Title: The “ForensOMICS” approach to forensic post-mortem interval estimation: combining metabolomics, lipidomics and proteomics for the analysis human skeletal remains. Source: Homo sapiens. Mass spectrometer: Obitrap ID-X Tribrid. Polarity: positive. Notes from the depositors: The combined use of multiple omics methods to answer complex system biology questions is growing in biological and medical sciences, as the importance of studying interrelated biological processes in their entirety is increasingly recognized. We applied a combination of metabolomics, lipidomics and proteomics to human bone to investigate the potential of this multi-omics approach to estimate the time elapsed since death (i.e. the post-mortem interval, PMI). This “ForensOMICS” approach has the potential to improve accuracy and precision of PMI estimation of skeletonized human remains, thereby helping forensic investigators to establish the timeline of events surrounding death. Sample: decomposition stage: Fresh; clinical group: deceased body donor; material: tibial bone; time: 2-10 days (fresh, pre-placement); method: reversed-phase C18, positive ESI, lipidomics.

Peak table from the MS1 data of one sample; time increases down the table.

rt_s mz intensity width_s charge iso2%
745 949.7293 4.0e5 3 - -
746 859.1087 5.0e5 5 - -
746 558.4188 4.0e5 10 - -
746 874.8679 2.7e6 9 - -
747 576.5080 4.8e5 6 - -
747 932.8465 4.8e5 11 - -
747 1052.7701 4.7e5 12 - -
747 799.5596 1.0e6 22 - -
747 1124.8252 7.9e5 10 - -
747 603.5358 7.4e5 7 - -
747 1080.7974 6.7e5 10 - -
747 747.5702 6.2e5 5 - -
747 771.0519 5.4e5 8 - -
747 673.4963 4.5e5 5 - -
748 813.5756 2.5e6 3 - -
748 900.9084 2.3e6 8 - -
748 601.5208 1.7e6 6 1 -
748 879.6134 1.2e6 11 2 -
748 857.6006 1.2e6 11 2 -
748 992.7485 1.0e6 10 - -
748 776.5741 9.5e5 6 - -
748 902.1290 7.7e5 6 - -
748 920.6892 7.5e5 8 - -
748 772.6159 6.5e5 11 - -
748 408.3700 5.2e5 27 - -
748 421.3543 5.2e5 10 - -
748 945.6563 4.0e5 8 - -
748 425.3685 3.9e5 8 - -
748 901.7004 1.3e6 6 - -
748 577.5205 8.6e5 8 1 -
748 957.8658 5.2e5 14 - -
750 901.9108 1.5e6 8 - -
750 843.5862 1.0e6 8 - -
750 874.4849 7.0e5 7 - -
750 896.7209 5.5e5 8 - -
750 906.8340 5.2e5 4 - -
751 881.7486 1.3e6 12 - -
751 844.0877 5.8e5 4 - -
752 945.8591 5.3e5 4 - -
752 888.1117 4.0e5 7 - -
753 921.7326 1.0e6 6 - -
753 908.4875 7.2e5 2 - -
753 964.7155 7.1e5 14 - -
753 895.7156 6.9e5 14 - -
753 901.6306 6.0e5 3 - -
753 882.1409 5.5e5 2 - -
753 524.7101 3.9e5 12 - -
753 568.4026 3.8e5 3 - -
753 614.4493 3.6e5 13 - -
754 948.7234 8.6e5 3 - -
754 727.0277 5.2e5 3 - -
754 1184.8466 4.9e5 2 - -
754 844.5885 3.9e5 4 - -
755 922.7345 5.0e5 7 - -
756 830.7615 1.0e6 7 1 -
756 950.8186 8.6e5 5 - -
756 804.7457 7.3e5 6 1 -
756 592.7556 5.0e5 25 - -
756 708.5136 5.9e5 17 - -
757 856.7770 1.4e6 5 1 -
757 872.7711 1.0e6 9 1 -
757 505.3916 9.0e5 10 2 -
757 898.7867 8.9e5 8 - -
757 680.4811 6.1e5 23 - -
757 622.1063 4.8e5 4 - -
757 749.0402 4.7e5 6 - -
757 378.3596 4.7e5 18 - -
757 607.0963 4.6e5 8 - -
757 709.5173 4.4e5 4 - -
757 513.8903 4.0e5 10 - -
757 820.7409 4.0e5 3 - -
757 510.4017 3.9e5 15 - -
757 548.7290 3.8e5 18 - -
757 820.6008 3.8e5 10 - -
757 882.7925 4.5e5 8 - -
757 883.7956 4.4e5 6 - -
757 705.0139 3.8e5 6 - -
757 534.0540 3.7e5 18 3 -
758 978.8492 4.0e5 8 1 -
758 563.7389 3.8e5 5 - -
758 931.7743 8.8e5 7 1 26
759 918.8413 2.4e6 11 - -
759 980.8653 1.7e6 6 1 27
759 778.5494 5.5e5 6 - -
759 577.7453 5.4e5 3 - -
759 683.0011 4.2e5 5 - -
759 957.7902 3.8e5 10 1 -
759 810.7561 1.9e6 11 1 -
759 841.7270 1.4e6 6 1 25
759 883.7168 5.2e5 8 1 -
759 800.5625 4.0e5 6 - -
761 780.7458 1.0e6 7 1 26
761 592.4213 4.3e5 7 - -
761 860.7716 4.1e5 5 - -
761 539.0515 3.6e5 6 - -
762 886.7871 4.9e5 5 1 -
762 808.7745 4.4e5 9 1 -
762 895.7650 5.1e5 10 1 -
762 893.7584 2.2e6 10 - -
762 909.7322 5.1e5 6 1 -
763 919.7743 3.6e5 6 1 -
764 942.8500 2.0e6 7 1 -
764 894.7618 1.5e6 10 - -
764 832.7771 1.0e6 8 1 -
764 806.7614 1.0e6 9 1 -
764 557.9163 6.1e5 22 - -
764 834.7907 5.6e5 6 1 -
764 535.9034 5.0e5 22 - -
764 422.3859 4.5e5 8 - -
764 510.4380 3.6e5 6 - -
765 602.4444 3.9e5 19 - -
765 860.8065 4.5e5 7 1 -
765 884.8074 4.9e5 6 1 -
766 858.7925 7.8e5 6 1 -
766 647.4609 4.7e5 17 - -
766 886.8232 3.8e5 6 1 -
766 519.0442 4.0e5 19 - -
766 464.3751 3.7e5 18 - -
768 879.7419 1.2e6 2 1 -
768 820.7407 1.2e6 1 1 -
768 905.7576 8.7e5 2 1 -
768 932.7790 6.5e5 4 - -
768 800.5624 6.4e5 2 - -
768 563.4045 5.8e5 5 - -
768 533.7196 5.5e5 11 - -
768 548.3948 5.3e5 18 - -
768 909.8106 5.3e5 1 - -
768 910.8202 5.0e5 4 1 -
768 716.5541 4.4e5 5 - -
768 713.0116 3.7e5 2 - -
768 846.7563 2.4e6 1 1 -
768 924.8019 5.8e5 3 - -
771 897.7329 6.6e5 14 - -
771 865.5979 4.1e5 2 - -
771 933.8605 1.8e6 12 - -
771 572.4338 7.3e5 3 - -
771 923.6396 4.3e5 5 - -
771 965.7247 3.7e5 3 - -
773 578.0801 3.8e5 21 - -
774 877.1096 3.8e5 3 - -
774 884.1592 1.2e6 4 - -
774 869.5384 1.2e6 6 - -
774 870.5275 7.1e5 5 - -
774 947.8753 4.4e5 7 - -
774 904.7175 4.1e5 9 - -
775 577.5209 2.5e6 5 1 -
775 603.5366 2.4e6 6 1 -
775 855.7426 1.8e6 10 1 -
775 683.0019 7.9e5 2 - -
775 923.6400 6.2e5 6 2 -
775 1125.8281 5.8e5 12 - -
775 800.5637 5.5e5 7 - -
775 1169.8545 4.8e5 8 - -
775 934.8668 4.6e5 12 - -
775 727.0282 4.2e5 3 - -
776 902.9031 1.5e6 8 - -
777 872.7720 2.0e6 3 - -
777 846.7557 1.2e6 2 - -
777 541.4519 4.8e5 3 - -
777 946.1503 4.3e5 5 - -
777 888.8010 4.1e5 3 - -
777 815.0804 3.7e5 3 - -
778 902.6256 6.4e5 5 - -
778 902.6831 4.9e5 3 - -
778 910.5034 4.8e5 4 - -
779 956.8643 1.8e6 12 - -
779 958.8775 7.2e5 12 1 -
779 865.5963 4.8e5 4 - -
779 923.7470 8.2e5 7 1 -
779 898.7345 5.1e5 13 - -
781 957.8690 1.1e6 9 - -
781 910.8239 9.5e5 6 1 -
782 912.8372 4.7e5 9 - -
784 863.7477 4.0e5 4 - -
784 838.7872 1.3e6 10 1 28
784 806.7612 4.9e5 6 - -
785 540.4483 2.8e6 2 1 -
785 835.5879 2.8e6 2 2 -
785 394.3542 2.8e6 2 1 -
785 824.7659 2.8e6 2 1 -
785 584.4747 2.8e6 2 1 -
785 756.0343 2.7e6 2 1 -
785 858.1026 2.6e6 2 2 -
785 888.8018 2.6e6 3 1 -
785 860.6684 2.5e6 2 1 -
785 377.3279 2.5e6 2 1 -
785 799.5591 2.5e6 2 2 -
785 732.5487 2.4e6 2 1 -
785 496.4227 2.4e6 2 1 -
785 726.5259 2.3e6 2 - -
785 1036.7733 2.2e6 2 1 -
785 832.7770 2.2e6 4 1 -
785 1080.7999 2.1e6 2 1 -
785 992.7478 2.1e6 2 1 16
785 540.4120 2.0e6 2 1 -
785 884.8082 1.9e6 8 1 -
785 834.6165 1.8e6 2 - -
785 628.5013 1.8e6 2 1 -
785 904.6942 1.8e6 2 - -
785 584.4381 1.8e6 2 1 -
785 668.4835 1.8e6 2 - -
785 628.4647 1.7e6 2 1 18
785 816.6419 1.7e6 2 1 -
785 772.6159 1.7e6 2 1 -
785 878.6422 1.7e6 2 - -
785 879.7414 1.6e6 3 - -
785 496.3863 1.6e6 2 - -
785 948.7208 1.6e6 2 1 26
785 776.5748 1.6e6 2 1 -
785 879.6134 1.6e6 2 2 -
785 1124.8261 1.5e6 2 1 -
785 380.3388 1.5e6 2 1 -
785 1168.8525 1.5e6 2 1 -
785 1008.7419 1.5e6 2 1 -
785 672.4910 1.4e6 2 1 -
785 363.3118 1.4e6 2 - -
785 821.5720 1.4e6 2 2 -
785 760.5426 1.4e6 2 1 -
785 920.6890 1.4e6 2 1 -
785 672.5276 1.3e6 2 1 -
785 658.4765 1.3e6 2 - -
785 964.7161 1.3e6 2 1 -
785 664.4624 1.3e6 2 1 25
785 388.2558 1.2e6 2 - -
785 716.5538 1.2e6 2 - -
785 1184.8480 1.2e6 2 1 -
785 1096.7939 1.2e6 2 1 -
785 1052.7683 1.1e6 2 1 -
785 923.6401 1.1e6 2 2 -
785 756.5360 1.1e6 2 - -
785 843.5848 1.1e6 2 2 -
785 705.0137 1.0e6 2 - -
785 832.6375 1.0e6 2 1 -
785 901.6269 9.7e5 2 2 -
785 572.4340 9.4e5 3 - -
785 760.5802 9.3e5 2 1 -
785 1140.8205 8.9e5 2 1 -
785 922.6681 8.8e5 2 - -
785 640.5368 8.7e5 2 - -
785 728.5904 8.6e5 2 1 -
785 576.4123 8.6e5 2 - -
785 421.3542 8.6e5 2 - -
785 820.6006 8.5e5 2 - -
785 684.5632 8.5e5 2 1 -
785 535.9035 8.4e5 15 - -
785 432.2817 8.2e5 2 - -
785 708.5135 8.0e5 20 - -
785 788.6109 7.8e5 2 1 -
785 422.3858 7.8e5 2 - -
785 716.5175 7.6e5 2 1 -
785 887.6117 7.5e5 2 2 -
785 744.5855 7.4e5 2 - -
785 408.3336 7.1e5 2 - -
785 968.1687 7.1e5 3 - -
785 865.5977 7.1e5 2 2 -
785 683.0012 7.0e5 2 - -
785 558.4192 6.9e5 2 - -
785 804.6068 6.8e5 2 - -
785 466.4118 6.7e5 2 - -
785 532.3860 6.7e5 2 - -
785 510.4016 6.6e5 2 - -
785 391.3436 6.6e5 2 - -
785 364.3434 6.5e5 3 - -
785 612.5062 6.4e5 3 - -
785 453.3998 6.4e5 2 - -
785 943.8493 6.4e5 2 - -
785 942.8423 6.0e5 3 - -
785 621.7724 5.9e5 2 3 -
785 407.3383 5.9e5 2 - -
785 466.3759 5.9e5 2 - -
785 690.9981 5.7e5 2 - -
785 488.3603 5.6e5 2 - -
785 638.9743 5.6e5 2 - -
785 620.4389 5.5e5 3 1 86
785 483.8801 5.4e5 2 - -
785 656.5330 5.4e5 4 - -
785 713.0113 5.4e5 3 - -
785 700.5587 5.1e5 2 - -
785 636.7824 5.1e5 3 - -
785 607.7645 5.0e5 3 - -
785 933.7907 4.9e5 7 - -
785 554.4275 4.9e5 2 - -
785 598.4539 4.9e5 2 - -
785 498.4013 4.9e5 3 - -
785 480.3907 4.8e5 2 - -
785 864.6273 4.8e5 2 - -
785 520.3337 4.7e5 2 - -
785 627.1029 4.6e5 3 - -
785 730.5323 4.5e5 3 - -
785 542.4277 4.5e5 2 - -
785 519.3785 4.5e5 6 - -
785 476.3081 4.3e5 2 - -
785 593.0900 4.2e5 3 - -
785 524.4538 4.1e5 2 - -
785 804.5692 4.1e5 3 1 -
785 586.4531 4.1e5 2 - -
785 981.8677 4.1e5 3 - -
785 510.4380 4.1e5 5 - -
785 651.1228 4.0e5 3 - -
785 864.7559 4.0e5 3 - -
785 801.0635 4.0e5 3 - -
785 665.4213 4.0e5 4 - -
785 568.4790 3.7e5 4 - -
785 534.3890 3.7e5 3 - -
785 444.3347 3.6e5 3 - -
787 982.8804 6.7e5 5 1 30
787 895.7739 2.0e6 9 1 -
787 944.8655 1.8e6 10 1 -
787 954.8503 1.8e6 6 1 -
787 911.7476 3.7e5 8 1 -
788 872.7714 2.2e6 2 - -
788 822.7561 1.3e6 3 1 -
788 899.7904 9.9e5 2 - -
788 869.7585 9.4e5 10 1 -
788 926.8175 6.4e5 3 1 -
788 921.7901 5.2e5 5 1 20
789 897.7798 4.2e5 7 - -
791 808.7770 2.2e6 7 1 27
791 836.8051 1.4e6 7 1 -
791 834.7926 2.6e6 9 1 -
791 886.8228 1.5e6 13 1 -
791 914.8546 6.1e5 7 1 -
791 860.8079 3.0e6 6 1 -
791 863.8265 9.9e5 8 - -
791 782.7615 5.9e5 5 1 -
793 865.7631 4.5e5 6 1 -
793 839.7471 3.9e5 8 1 31
793 888.8382 1.7e6 6 1 -
793 862.8215 1.6e6 8 - -
794 464.3751 5.4e5 19 - -
794 848.7716 1.9e6 2 1 -
794 850.7861 1.4e6 3 - -
794 822.7561 5.3e5 3 - -
794 873.7751 4.9e5 3 - -
794 846.7555 4.1e5 3 - -
797 548.5054 4.7e5 15 1 -
800 935.8056 1.3e6 5 1 19
801 956.8653 1.2e6 6 1 -
801 925.7639 9.5e5 4 1 -
801 563.7395 4.9e5 3 - -
801 948.8891 3.7e5 4 - -
801 946.8804 1.4e6 8 - -
801 904.7281 5.7e5 6 1 -
802 607.0969 5.0e5 5 - -
803 862.7875 2.8e6 2 - -
803 926.8179 2.6e6 2 - -
803 824.7660 2.4e6 3 - -
803 890.8170 1.9e6 2 - -
803 889.8066 1.5e6 3 - -
803 1036.7748 1.4e6 2 - -
803 1124.8274 1.3e6 2 1 17
803 834.6171 1.2e6 4 1 -
803 879.6137 1.2e6 5 - -
803 1168.8535 1.1e6 2 1 19
803 821.5724 1.1e6 5 - -
803 836.5912 9.4e5 5 - -
803 964.7171 8.1e5 4 - -
803 901.6281 7.3e5 6 - -
803 1008.7433 7.1e5 3 1 -
803 735.0250 6.5e5 4 - -
803 1140.8213 6.4e5 5 - -
803 945.6539 6.3e5 3 - -
803 820.6009 6.2e5 3 - -
803 1096.7957 6.1e5 5 - -
803 865.5988 6.0e5 5 - -
803 793.0674 5.7e5 3 - -
803 1185.8513 5.2e5 4 - -
803 892.8290 5.0e5 3 - -
803 888.1139 4.7e5 3 - -
803 923.6391 4.6e5 5 2 -
803 815.0800 4.6e5 4 - -
803 1053.7735 4.4e5 4 - -
803 620.4386 4.3e5 5 - -
803 921.6930 3.8e5 4 - -
803 603.5368 3.7e5 3 - -
804 947.8845 1.0e6 7 - -
804 921.8687 5.6e5 5 - -
804 899.7483 4.3e5 9 1 27
811 834.7927 9.2e5 5 1 -
813 860.8081 1.8e6 8 1 -
813 886.8238 1.7e6 6 1 -
813 914.8543 5.6e5 8 1 -
813 866.8184 4.3e5 9 1 27
814 874.7868 2.4e6 2 1 -
814 902.8172 2.3e6 2 - -
814 876.8015 2.3e6 2 1 -
814 900.8025 1.5e6 2 1 -
814 850.7850 7.4e5 2 - -
814 929.8369 4.1e5 2 - -
816 888.8390 2.4e6 10 - -
816 918.8497 2.1e6 6 1 -
816 946.8805 9.6e5 6 1 -
816 464.3752 5.8e5 54 - -
816 651.4576 3.8e5 5 - -
816 892.8345 1.9e6 10 1 30
816 916.8702 8.6e5 9 - -
817 920.8633 1.3e6 10 1 -
818 890.8535 2.7e6 8 1 -
818 889.8421 1.5e6 9 - -
818 867.7786 6.1e5 7 1 -
